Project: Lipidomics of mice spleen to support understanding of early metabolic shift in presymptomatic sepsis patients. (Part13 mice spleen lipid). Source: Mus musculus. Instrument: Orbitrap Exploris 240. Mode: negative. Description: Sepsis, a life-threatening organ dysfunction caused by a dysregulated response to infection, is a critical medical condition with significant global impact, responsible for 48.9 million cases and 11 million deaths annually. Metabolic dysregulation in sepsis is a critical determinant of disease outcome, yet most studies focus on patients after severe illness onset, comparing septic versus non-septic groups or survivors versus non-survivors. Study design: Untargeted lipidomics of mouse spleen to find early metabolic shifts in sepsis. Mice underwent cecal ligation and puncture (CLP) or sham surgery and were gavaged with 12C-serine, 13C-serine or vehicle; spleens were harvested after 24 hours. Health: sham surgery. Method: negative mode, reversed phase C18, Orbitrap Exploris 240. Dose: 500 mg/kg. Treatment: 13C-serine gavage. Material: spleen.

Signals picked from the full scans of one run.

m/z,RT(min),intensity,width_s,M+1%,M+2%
1069.144,10.49,1.9e5,10,-,-
1122.176,10.49,1.9e5,5,63,-
1152.127,10.49,1.8e5,14,-,-
1033.474,10.49,1.7e5,11,-,-
1139.145,10.49,1.6e5,17,-,-
892.484,10.49,1.6e5,8,61,-
321.904,10.49,1.5e5,164,-,-
981.465,10.49,1.4e5,12,-,-
948.507,10.49,1.4e5,10,-,-
299.044,10.49,1.3e5,9,-,-
889.194,10.49,1.3e5,9,-,-
1133.125,10.49,1.2e5,14,-,-
852.514,10.49,1.2e5,8,-,-
1017.152,10.49,1.2e5,5,-,-
265.148,10.49,1.0e5,14,-,-
224.027,10.50,7.2e5,8,-,-
389.093,10.50,3.9e5,8,33,-
910.207,10.50,2.2e5,10,-,-
1182.128,10.50,1.6e5,15,-,-
1108.174,10.50,1.5e5,14,-,-
1208.168,10.50,1.5e5,16,-,-
1079.169,10.50,1.4e5,9,108,-
1059.232,10.50,1.3e5,10,93,-
227.494,10.50,1.3e5,10,-,-
1154.129,10.50,1.2e5,14,-,-
1206.168,10.50,1.1e5,13,-,-
1147.197,10.51,3.0e5,12,-,-
1026.450,10.51,2.8e5,10,-,-
1069.218,10.51,2.6e5,12,76,56
1150.123,10.51,1.7e5,13,-,-
880.520,10.51,1.6e5,11,-,-
918.488,10.51,1.3e5,12,-,-
957.464,10.51,1.2e5,9,-,-
1013.197,10.51,1.2e5,7,-,-
948.455,10.51,1.2e5,6,-,-
1166.122,10.53,6.9e5,14,-,-
902.513,10.53,5.7e5,10,-,-
824.497,10.53,3.7e5,11,-,-
1138.244,10.53,3.7e5,8,93,78
1145.199,10.53,2.5e5,12,-,-
